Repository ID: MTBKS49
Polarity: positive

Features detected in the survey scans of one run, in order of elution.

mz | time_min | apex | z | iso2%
108.962 | 9.07 | 2.6e1 | - | -
158.962 | 9.10 | 6.7e1 | - | -
186.976 | 9.10 | 6.6e1 | - | -
113.965 | 9.12 | 4.9e1 | - | -
182.960 | 9.13 | 6.5e1 | - | -
114.955 | 9.13 | 3.3e1 | - | -
391.276 | 9.13 | 2.4e1 | - | -
140.993 | 9.14 | 9.0e1 | - | -
133.931 | 9.16 | 3.9e1 | - | -
297.080 | 9.16 | 3.5e1 | - | -
119.960 | 9.16 | 2.6e1 | - | -
142.992 | 9.17 | 3.5e1 | - | -
313.900 | 9.17 | 2.3e1 | - | -
156.989 | 9.17 | 2.7e1 | - | -
113.014 | 9.19 | 2.8e1 | - | -
108.904 | 9.19 | 2.4e1 | - | -
186.979 | 9.20 | 7.0e1 | - | -
289.290 | 9.22 | 3.2e1 | - | -
185.919 | 9.22 | 2.7e1 | - | -
106.905 | 9.22 | 2.6e1 | - | -
178.991 | 9.23 | 4.3e1 | - | -
142.988 | 9.23 | 4.0e1 | - | -
137.964 | 9.23 | 6.1e1 | - | -
174.959 | 9.23 | 3.2e1 | - | -
482.660 | 9.23 | 2.6e1 | - | -
135.926 | 9.25 | 2.7e1 | - | -
140.993 | 9.28 | 9.0e1 | - | -
140.951 | 9.28 | 7.7e1 | - | -
316.280 | 9.29 | 2.8e1 | - | -
154.966 | 9.30 | 6.5e1 | - | -
178.989 | 9.31 | 4.8e1 | - | -
106.908 | 9.31 | 2.5e1 | - | -
133.931 | 9.31 | 2.5e1 | - | -
102.091 | 9.34 | 2.6e1 | - | -
141.981 | 9.35 | 3.3e1 | - | -
119.959 | 9.36 | 2.9e1 | - | -
482.667 | 9.36 | 2.7e1 | - | -
482.159 | 9.37 | 4.0e1 | - | -
124.962 | 9.37 | 2.5e1 | - | -
245.878 | 9.38 | 3.1e1 | - | -
102.506 | 9.39 | 3.3e1 | - | -
177.051 | 9.40 | 6.0e1 | - | -
142.992 | 9.40 | 3.9e1 | - | -
174.958 | 9.40 | 2.8e1 | - | -
149.023 | 9.42 | 5.3e1 | - | -
297.081 | 9.42 | 3.1e1 | - | -
102.128 | 9.44 | 2.6e1 | - | -
113.964 | 9.45 | 4.6e1 | - | -
317.280 | 9.45 | 2.9e1 | - | -
185.922 | 9.46 | 3.0e1 | - | -
106.908 | 9.48 | 2.6e1 | - | -
125.964 | 9.49 | 5.8e1 | - | -
327.003 | 9.49 | 2.4e1 | - | -
155.970 | 9.49 | 2.3e1 | - | -
114.957 | 9.50 | 4.2e1 | - | -
243.882 | 9.52 | 6.1e1 | - | -
174.958 | 9.53 | 3.2e1 | - | -
186.976 | 9.55 | 7.3e1 | - | -
158.962 | 9.55 | 5.2e1 | - | -
101.070 | 9.57 | 5.6e1 | - | -
187.922 | 9.58 | 3.1e1 | - | -
133.931 | 9.58 | 3.1e1 | - | -
135.927 | 9.58 | 3.0e1 | - | -
135.971 | 9.60 | 2.7e1 | - | -
317.286 | 9.61 | 2.6e1 | - | -
156.987 | 9.62 | 3.0e1 | - | -
111.519 | 9.63 | 4.6e1 | - | -
112.516 | 9.63 | 3.5e1 | - | -
100.956 | 9.64 | 3.2e1 | - | -
313.902 | 9.64 | 2.4e1 | - | -
245.883 | 9.65 | 2.5e1 | - | -
140.992 | 9.66 | 8.6e1 | - | -
153.958 | 9.67 | 2.4e1 | - | -
243.881 | 9.67 | 5.5e1 | - | -
142.988 | 9.67 | 4.4e1 | - | -
133.929 | 9.68 | 4.1e1 | - | -
185.923 | 9.68 | 2.3e1 | - | -
100.960 | 9.70 | 3.6e1 | - | -
621.262 | 9.71 | 4.1e1 | - | -
210.191 | 9.72 | 3.3e1 | - | -
135.928 | 9.72 | 2.7e1 | - | -
245.876 | 9.73 | 2.9e1 | - | -
114.957 | 9.74 | 3.7e1 | - | -
186.003 | 9.74 | 2.4e1 | - | -
177.054 | 9.75 | 6.5e1 | - | -
113.013 | 9.75 | 3.3e1 | - | -
153.958 | 9.76 | 2.4e1 | - | -
391.280 | 9.77 | 2.4e1 | - | -
133.976 | 9.78 | 4.1e1 | - | -
133.930 | 9.78 | 3.5e1 | - | -
622.272 | 9.78 | 2.9e1 | - | -
243.881 | 9.79 | 6.4e1 | - | -
142.988 | 9.81 | 5.0e1 | - | -
111.117 | 9.83 | 2.4e1 | - | -
177.052 | 9.84 | 6.1e1 | - | -
176.953 | 9.84 | 3.0e1 | - | -
135.970 | 9.84 | 2.7e1 | - | -
415.208 | 9.85 | 5.6e1 | - | -
223.986 | 9.86 | 2.4e1 | - | -
243.884 | 9.89 | 6.2e1 | - | -
